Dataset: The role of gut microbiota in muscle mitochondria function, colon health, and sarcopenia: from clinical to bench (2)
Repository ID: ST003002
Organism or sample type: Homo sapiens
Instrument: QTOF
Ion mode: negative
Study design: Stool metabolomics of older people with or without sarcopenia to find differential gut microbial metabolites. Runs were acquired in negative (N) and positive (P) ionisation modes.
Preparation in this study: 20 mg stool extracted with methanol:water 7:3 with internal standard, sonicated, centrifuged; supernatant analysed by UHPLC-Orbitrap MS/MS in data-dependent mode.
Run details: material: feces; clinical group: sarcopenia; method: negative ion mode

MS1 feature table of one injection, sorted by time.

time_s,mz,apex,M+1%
277,345.227,6.4e2,-
277,355.896,4.9e2,-
277,259.181,4.2e2,-
277,335.160,3.7e2,-
277,257.166,3.6e2,-
278,283.967,5.1e2,-
278,119.037,2.8e2,-
278,253.827,3.1e2,-
279,487.138,7.1e2,-
279,511.023,4.5e2,-
279,359.169,1.2e3,-
279,548.998,4.9e2,-
279,201.113,4.8e2,-
280,524.154,1.2e3,32
280,367.186,4.2e2,-
280,256.822,3.4e2,-
280,187.860,2.9e2,-
280,162.807,2.9e2,-
280,327.086,1.0e3,-
280,497.135,6.8e2,-
280,547.001,6.8e2,-
280,195.933,4.3e2,-
280,485.124,4.1e2,-
280,241.107,3.9e2,-
280,189.957,3.2e2,-
280,385.167,2.8e2,-
281,484.127,6.4e2,-
281,459.144,4.5e2,-
281,437.123,3.7e2,-
281,269.139,3.1e2,-
281,431.144,1.3e3,-
281,375.202,8.9e2,-
281,297.097,6.6e2,-
281,292.156,4.5e2,-
281,522.138,4.1e2,-
281,452.118,3.9e2,-
282,980.497,9.6e2,-
282,333.098,6.4e2,-
282,357.190,5.4e2,-
282,301.165,4.4e2,-
282,653.291,3.2e2,-
282,313.165,2.6e2,-
282,694.275,1.1e3,-
282,287.149,7.1e2,-
282,627.294,3.7e2,-
283,589.302,9.6e2,41
283,414.186,6.2e2,-
283,689.284,5.5e2,-
283,283.118,1.1e3,-
283,609.327,1.1e3,39
283,615.314,1.0e3,-
283,693.258,8.5e2,-
283,652.294,4.5e2,-
283,199.133,3.5e2,-
284,627.337,1.0e3,33
284,406.207,8.5e2,-
284,707.321,6.1e2,-
284,225.113,5.4e2,-
284,500.296,4.4e2,-
284,306.119,4.2e2,-
284,701.315,3.9e2,-
284,981.015,3.2e2,-
284,155.107,7.7e2,-
284,713.280,7.6e2,46
284,1077.446,5.5e2,80
284,736.238,4.8e2,-
284,484.207,4.0e2,-
285,380.146,1.0e3,-
285,333.145,7.8e2,-
285,494.093,2.8e2,-
285,651.290,6.7e2,-
285,335.160,3.9e2,-
285,708.323,3.6e2,-
285,431.210,3.3e2,-
286,679.311,6.2e2,-
286,561.139,4.1e2,-
286,695.279,3.9e2,-
286,408.223,5.5e2,-
286,729.248,3.9e2,-
286,530.107,2.9e2,-
287,223.097,7.9e2,-
287,721.310,4.3e2,-
287,289.111,4.9e2,-
288,291.171,1.0e3,-
288,417.132,1.0e3,-
288,480.006,3.5e2,-
288,357.190,2.8e2,-
289,357.154,1.1e3,-
289,303.172,5.1e2,-
289,359.155,4.3e2,-
289,271.155,3.9e2,-
289,419.147,3.3e2,-
289,363.180,7.1e2,-
289,483.107,6.2e2,-
289,113.097,6.0e2,-
290,307.166,4.4e2,-
290,563.233,3.8e2,-
290,500.238,1.3e3,32
290,468.212,5.5e2,-
291,470.228,1.3e3,-
291,317.196,4.8e2,-
291,238.108,4.5e2,-
291,500.297,3.2e2,-
291,173.013,2.8e2,-
291,546.102,7.5e2,51
291,548.117,5.9e2,-
291,269.139,3.2e2,-
292,983.989,3.2e2,-
292,553.124,5.9e2,-
292,327.086,3.1e2,-
293,580.144,1.1e3,42
293,389.928,7.2e2,-
293,391.925,6.5e2,-
293,274.072,5.5e2,-
293,461.160,4.4e2,-
293,524.154,4.3e2,-
293,343.120,3.0e2,-
293,473.948,1.2e3,-
293,427.100,9.4e2,-
293,289.108,3.1e2,-
294,257.166,1.2e3,-
294,475.945,1.1e3,-
294,358.093,9.3e2,-
294,459.168,9.0e2,-
294,437.972,7.8e2,-
294,333.181,7.2e2,-
294,439.969,5.6e2,-
294,383.153,5.3e2,-
294,411.074,4.9e2,-
294,355.175,3.6e2,-
294,429.200,3.6e2,-
294,158.847,3.6e2,-
294,514.893,2.8e2,-
294,289.192,1.1e3,-
294,138.019,1.1e3,-
294,413.163,7.7e2,-
294,387.180,3.9e2,-
294,243.898,3.9e2,-
294,515.134,3.4e2,-
295,271.155,3.5e2,-
295,610.330,3.3e2,-
295,349.176,7.9e2,-
295,486.223,5.3e2,-
295,471.230,4.1e2,-
295,247.155,3.7e2,-
295,401.216,2.8e2,-
295,217.850,2.7e2,-
296,519.084,4.3e2,-
296,407.112,3.5e2,-
297,421.128,4.4e2,-
297,407.279,3.7e2,-
297,125.874,3.3e2,-
297,408.223,3.3e2,-
297,347.113,2.4e2,-
297,593.129,1.3e3,34
297,227.035,1.0e3,-
297,401.184,9.1e2,-
297,428.203,8.8e2,-
297,656.125,8.1e2,-
297,253.050,7.8e2,-
297,403.182,3.6e2,-
298,479.263,8.2e2,-
298,485.122,7.3e2,-
298,515.244,3.5e2,-
298,542.259,3.4e2,-
298,385.168,9.8e2,-
298,139.113,9.1e2,-
298,358.054,7.9e2,-
298,315.087,6.9e2,-
298,241.049,4.2e2,-
298,686.338,3.9e2,-
298,427.232,3.5e2,-
299,399.938,7.9e2,-
299,433.917,7.8e2,-
299,435.914,7.6e2,-
299,271.060,7.1e2,-
299,272.064,6.7e2,-
299,325.977,5.6e2,-
299,272.092,5.4e2,-
299,361.954,4.7e2,-
299,316.045,4.1e2,-
299,287.056,3.9e2,-
299,327.974,3.8e2,-
299,867.415,3.3e2,-
299,91.056,2.7e2,-
299,517.255,1.2e3,-
299,397.940,1.0e3,-
299,255.066,9.1e2,-
299,579.245,5.0e2,-
299,519.254,4.1e2,-
300,223.097,1.1e3,-
300,413.200,6.2e2,-
300,269.175,4.4e2,-
300,437.123,5.1e2,-
300,170.885,3.2e2,-
301,359.206,5.0e2,-
301,832.358,3.5e2,-
301,173.013,3.5e2,-
301,117.929,3.0e2,-
302,475.134,7.5e2,-
302,183.102,4.5e2,-
302,501.216,6.8e2,-
303,589.301,1.1e3,40
303,257.139,5.5e2,-
303,421.128,5.3e2,-
303,393.921,1.3e3,-
303,353.950,1.2e3,-
303,337.066,1.2e3,-
303,267.060,7.8e2,-
303,122.037,6.9e2,-
303,187.076,6.8e2,-
303,243.066,4.0e2,-
303,450.296,3.5e2,-
303,983.990,3.2e2,-
304,542.259,9.2e2,40
304,355.947,7.9e2,-
304,515.241,4.2e2,-
304,251.068,3.8e2,-
304,449.939,3.3e2,-
304,423.180,1.2e3,-
304,238.072,6.2e2,-
304,175.076,5.2e2,-
304,291.053,3.3e2,-
305,353.928,1.3e3,-
305,355.925,1.2e3,-
305,215.068,9.2e2,-
305,317.951,6.6e2,-
305,387.179,6.3e2,-
305,273.170,5.8e2,-
305,294.029,4.3e2,-
305,278.063,3.5e2,-
305,227.071,9.6e2,-
305,319.947,5.9e2,-
305,319.123,4.3e2,-
305,357.921,4.0e2,-
305,487.138,3.5e2,-
305,367.212,2.8e2,-
305,981.016,2.6e2,-
306,565.321,8.5e2,-
306,277.108,5.0e2,-
306,301.201,3.9e2,-
306,673.343,3.4e2,-
306,268.953,3.1e2,-
306,502.218,4.3e2,-
306,547.283,3.3e2,-
307,532.124,2.8e2,-
307,127.871,2.6e2,-
307,301.165,4.1e2,-
307,363.941,3.1e2,-
308,376.103,1.2e3,-
308,229.144,5.2e2,-
308,463.206,4.0e2,-
308,359.169,4.8e2,-
308,125.874,4.6e2,-
309,313.108,1.2e3,-
309,215.129,2.8e2,-
309,285.171,2.5e2,-
309,304.078,1.1e3,-
309,256.822,4.9e2,-
309,390.058,4.2e2,-
309,78.960,3.2e2,-
309,377.105,3.0e2,-
310,177.845,4.1e2,-
310,427.232,4.8e2,-
310,173.085,3.4e2,-
310,201.888,3.4e2,-
311,453.247,2.7e2,-
311,194.956,3.1e2,-
312,220.846,5.6e2,-
312,657.345,4.4e2,-
312,331.081,2.8e2,-
312,562.133,2.7e2,-
312,213.091,1.2e3,-
312,393.194,1.2e3,-
312,143.865,9.2e2,-
312,223.840,7.4e2,-
312,198.808,2.8e2,-
312,103.977,2.6e2,-
313,210.949,3.6e2,-
313,176.837,7.1e2,-
313,277.108,5.1e2,-
313,224.826,4.8e2,-
313,117.929,3.7e2,-
314,258.819,4.6e2,-
314,275.140,5.0e2,-
314,405.264,3.5e2,-
315,168.030,7.3e2,-
315,297.982,4.3e2,-
315,166.865,4.4e2,-
315,387.108,3.6e2,-
316,659.327,4.0e2,-
316,491.283,2.8e2,-
316,443.257,6.1e2,-
316,605.296,5.0e2,-
316,341.196,4.7e2,-
316,201.025,3.8e2,-
317,268.953,3.1e2,-
317,245.895,2.6e2,-
317,103.977,3.4e2,-
318,222.831,5.4e2,-
318,429.247,4.3e2,-
318,373.186,7.1e2,-
318,583.293,2.9e2,-
318,78.960,2.8e2,-
318,173.013,2.4e2,-
319,213.113,4.4e2,-
319,457.236,3.4e2,-
319,276.039,1.3e3,-
319,329.127,1.1e3,-
319,421.258,9.1e2,-
319,200.054,7.8e2,-
319,257.087,4.3e2,-
319,253.827,3.3e2,-
320,258.095,3.4e2,-
320,450.270,7.3e2,-
320,363.112,5.7e2,-
320,423.250,4.7e2,-
320,363.941,2.6e2,-
321,229.144,5.1e2,-
321,313.165,4.9e2,-
321,269.009,4.8e2,-
321,193.816,4.2e2,-
321,285.036,3.2e2,-
321,271.060,1.3e3,-
321,234.038,1.3e3,-
321,307.050,1.1e3,-
321,336.072,9.6e2,-
321,310.024,9.3e2,-
321,207.020,8.8e2,-
321,321.110,8.2e2,-
321,311.898,8.1e2,-
321,151.040,7.9e2,-
321,241.144,4.8e2,-
321,387.200,4.3e2,-
321,397.940,4.2e2,-
321,283.005,3.9e2,-
321,291.935,3.6e2,-
321,209.016,3.5e2,-
321,312.998,3.5e2,-
322,309.901,6.9e2,-
322,435.107,6.2e2,-
322,657.347,5.7e2,-
322,479.263,5.6e2,-
322,413.253,3.4e2,-
322,309.052,3.6e2,-
322,981.015,3.0e2,-
323,547.327,8.0e2,-
323,113.989,4.3e2,-
323,583.300,5.6e2,51
323,492.294,4.7e2,-
323,478.098,4.3e2,-
323,607.310,3.6e2,-
323,401.253,3.3e2,-
324,415.102,5.5e2,-
324,465.284,6.2e2,-
324,125.874,3.8e2,-
324,138.020,3.7e2,-
325,243.160,4.0e2,-
325,407.279,8.4e2,-
325,179.017,3.4e2,-
325,605.294,2.9e2,-
325,118.919,2.9e2,-
326,443.256,3.8e2,-
326,207.102,5.3e2,-
326,514.892,3.7e2,-
327,390.083,6.3e2,-
327,357.189,2.9e2,-
327,548.117,6.1e2,-
327,485.123,4.4e2,-
327,413.254,3.0e2,-
327,463.173,2.9e2,-
328,265.063,7.7e2,-
328,389.927,7.0e2,-
328,355.948,5.9e2,-
328,177.056,4.8e2,-
329,353.951,1.1e3,-
329,227.071,1.0e3,-
329,391.925,6.9e2,-
330,225.112,9.5e2,-
330,158.847,3.7e2,-
330,274.072,3.3e2,-
330,445.952,2.8e2,-
331,345.227,1.2e3,-
331,315.180,6.9e2,-
331,348.108,4.8e2,-
331,367.211,3.8e2,-
331,317.147,2.9e2,-
331,607.311,5.9e2,-
331,341.162,5.2e2,-
331,241.123,3.5e2,-
331,413.165,3.4e2,-
332,321.181,6.9e2,-
332,259.181,6.5e2,-
332,409.222,3.1e2,-
332,357.158,3.0e2,-
332,271.155,5.9e2,-
333,405.264,8.7e2,34
333,441.246,5.2e2,-
333,429.249,6.1e2,-
333,983.989,3.9e2,-
